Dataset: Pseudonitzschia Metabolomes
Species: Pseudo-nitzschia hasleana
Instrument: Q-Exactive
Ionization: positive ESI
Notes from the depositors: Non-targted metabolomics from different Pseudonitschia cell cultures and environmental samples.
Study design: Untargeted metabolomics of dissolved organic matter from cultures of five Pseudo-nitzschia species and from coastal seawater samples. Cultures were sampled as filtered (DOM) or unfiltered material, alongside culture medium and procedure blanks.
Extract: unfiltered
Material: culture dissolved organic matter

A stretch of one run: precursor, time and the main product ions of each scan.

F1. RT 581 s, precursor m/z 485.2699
81.070:3 83.086:2 85.101:5 95.086:7 97.101:2 98.984:2 109.101:4 111.117:1 121.068:2 123.117:2 139.016:37 177.031:5 195.042:2 201.035:3 211.206:2 213.052:6 229.216:2 285.242:100 405.241:14 485.270:4

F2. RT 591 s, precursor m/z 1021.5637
79.054:1 81.070:4 83.086:3 93.070:2 95.086:4 97.101:3 98.984:2 107.086:2 109.101:2 111.117:1 121.068:3 121.101:3 123.117:1 135.117:3 137.133:1 139.016:27 177.032:4 195.042:2 201.034:3 213.053:6 237.221:1 311.258:100 431.256:23 493.278:1 511.286:25 525.302:2

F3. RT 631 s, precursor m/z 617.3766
81.068:6 93.068:9 105.067:9 107.083:11 109.099:7 119.083:17 121.099:12 131.083:9 133.098:13 143.083:11 145.098:14 147.078:9 151.073:9 153.044:9 157.098:18 159.114:10 163.109:6 165.088:18 169.098:10 171.114:14 173.130:14 183.114:12 185.129:7 195.114:8 197.130:12 203.143:19 207.114:8 207.135:8 209.130:11 221.130:8 221.151:23 263.179:6 489.337:11 525.313:100 581.401:10 617.378:46

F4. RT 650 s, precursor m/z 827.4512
81.070:1 91.054:1 93.070:1 137.060:5 139.016:5 160.998:15 184.074:4 201.034:2 231.174:1 277.180:2 317.173:8 335.183:5 351.218:4 373.199:7 627.424:100 765.433:34

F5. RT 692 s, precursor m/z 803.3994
143.893:1 168.955:1 198.965:1 210.967:1 228.976:1 270.985:12 273.181:3 286.981:1 288.997:2 293.149:6 329.028:18 473.248:1 555.222:26 555.307:1 575.191:27 791.597:1 803.399:100

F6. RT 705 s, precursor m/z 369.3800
86.097:3 324.326:100 369.384:64

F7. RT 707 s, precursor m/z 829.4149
126.157:2 196.231:2 270.987:12 286.980:2 299.197:2 329.027:14 336.328:2 575.191:31 581.237:22 746.151:2 829.415:100

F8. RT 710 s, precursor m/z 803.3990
133.100:2 162.118:2 184.073:4 190.011:2 270.986:12 273.179:3 280.016:2 329.028:22 405.770:2 444.110:2 453.680:2 555.220:24 575.190:29 640.334:2 646.830:3 803.398:100

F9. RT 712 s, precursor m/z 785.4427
91.040:3 221.945:2 350.130:2 386.811:3 468.902:3 469.276:5 489.245:20 583.350:2 717.455:100 785.438:11

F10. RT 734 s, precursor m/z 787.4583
79.054:1 81.070:1 91.039:2 139.979:1 199.024:1 285.242:2 469.277:10 491.263:16 509.266:1 561.448:7 656.784:1 719.471:100 741.454:2

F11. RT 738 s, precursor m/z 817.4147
94.861:1 101.095:1 134.912:1 198.965:2 270.987:13 286.979:1 287.195:2 288.996:2 293.150:6 309.743:1 329.027:16 358.735:1 467.324:3 569.237:24 575.190:23 749.578:3 817.414:100

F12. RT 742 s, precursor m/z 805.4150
101.072:1 138.975:1 198.976:9 228.977:1 270.987:11 273.180:3 286.022:1 286.982:2 288.997:2 295.162:3 329.028:15 387.704:1 555.221:27 577.206:27 737.433:9 805.415:100

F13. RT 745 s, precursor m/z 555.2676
124.938:2 198.975:98 216.985:2 463.220:100 555.269:44

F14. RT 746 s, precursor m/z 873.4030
148.926:2 168.982:1 192.863:1 198.975:2 270.985:9 273.179:2 288.997:2 295.164:3 329.028:12 345.024:1 467.343:1 555.221:20 577.204:19 737.428:2 805.416:100

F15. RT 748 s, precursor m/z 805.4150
168.955:1 182.971:1 198.963:1 198.977:1 228.976:1 230.993:1 270.986:11 273.180:3 286.980:2 288.997:2 295.165:3 329.028:19 453.285:1 475.267:1 555.222:25 577.207:27 649.919:1 737.434:3 805.416:100

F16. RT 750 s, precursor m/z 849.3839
198.964:3 270.986:16 288.998:3 299.065:3 329.028:20 494.157:3 575.190:40 601.207:21 849.386:100

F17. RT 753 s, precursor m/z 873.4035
105.028:2 148.176:2 198.976:4 264.301:3 270.986:5 272.901:2 300.336:2 329.028:12 399.223:4 539.380:3 555.223:25 577.207:21 639.428:6 669.445:24 737.438:4 805.415:100

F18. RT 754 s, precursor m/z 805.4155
137.878:1 198.974:4 270.986:10 273.182:3 277.019:1 286.982:1 288.997:2 295.165:4 317.769:1 329.028:15 370.726:1 449.963:1 555.222:26 577.206:28 580.825:1 639.432:1 669.450:5 730.258:1 737.438:4 805.416:100

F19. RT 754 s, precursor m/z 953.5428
85.029:2 91.039:1 97.028:2 300.316:1 347.098:2 366.907:2 405.140:3 469.280:3 631.329:15 657.348:10 885.556:100

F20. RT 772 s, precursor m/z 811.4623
109.868:1 139.938:1 168.955:2 270.985:13 288.997:2 329.029:16 555.222:22 583.254:31 648.293:2 811.463:100

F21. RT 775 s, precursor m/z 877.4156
104.993:1 125.936:2 168.955:2 182.970:2 198.965:6 201.052:1 210.966:1 228.976:2 270.986:18 286.982:3 288.997:4 293.148:6 329.028:30 345.025:2 347.196:10 473.252:1 497.192:1 575.191:48 629.238:26 877.416:100

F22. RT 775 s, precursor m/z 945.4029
128.027:1 148.926:2 168.954:1 198.965:2 252.172:1 270.986:12 286.979:2 288.997:2 293.149:5 329.028:22 345.024:2 347.195:7 473.253:1 575.190:37 629.237:21 877.416:100

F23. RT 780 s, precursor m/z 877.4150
125.936:2 168.955:2 182.971:2 198.965:5 210.965:1 228.975:2 252.976:1 270.986:18 286.981:4 288.997:4 293.148:6 329.028:30 345.024:1 347.197:7 473.254:1 527.301:1 575.190:42 629.238:20 877.416:100

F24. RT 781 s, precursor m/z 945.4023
148.926:2 198.965:1 270.987:10 286.981:1 288.996:1 293.149:4 329.028:21 345.023:3 347.197:5 575.191:32 629.239:16 877.416:100

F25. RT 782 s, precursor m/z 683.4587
116.009:3 120.004:17 201.023:1 270.180:1 284.196:12 285.180:21 298.212:9 303.093:2 307.818:2 312.226:2 367.233:3 369.250:2 381.250:3 395.228:7 413.239:66 427.255:2 443.248:3 538.419:3 596.431:3 653.448:86 683.459:100

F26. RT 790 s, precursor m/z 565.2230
116.117:3 170.914:4 172.952:5 188.925:26 191.053:3 196.930:3 208.931:6 214.941:6 226.940:56 244.950:29 283.304:3 300.976:6 335.167:20 337.183:38 339.290:6 353.177:4 355.195:7 411.219:4 415.137:5 417.151:20 435.163:5 469.151:4 471.160:30 473.112:5 473.176:100 489.177:6 491.187:92 514.202:11 524.239:11

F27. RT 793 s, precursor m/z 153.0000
79.997:3 84.960:2 88.004:11 88.953:29 89.002:66 97.010:5 98.007:38 100.014:14 101.011:8 102.022:1 102.948:2 106.963:7 109.019:2 110.016:2 111.020:2 111.044:1 111.968:100 112.018:14 113.964:2 115.964:4 117.960:18 118.968:4 127.990:1 129.979:57 130.017:3 133.975:2 135.970:13 140.976:9
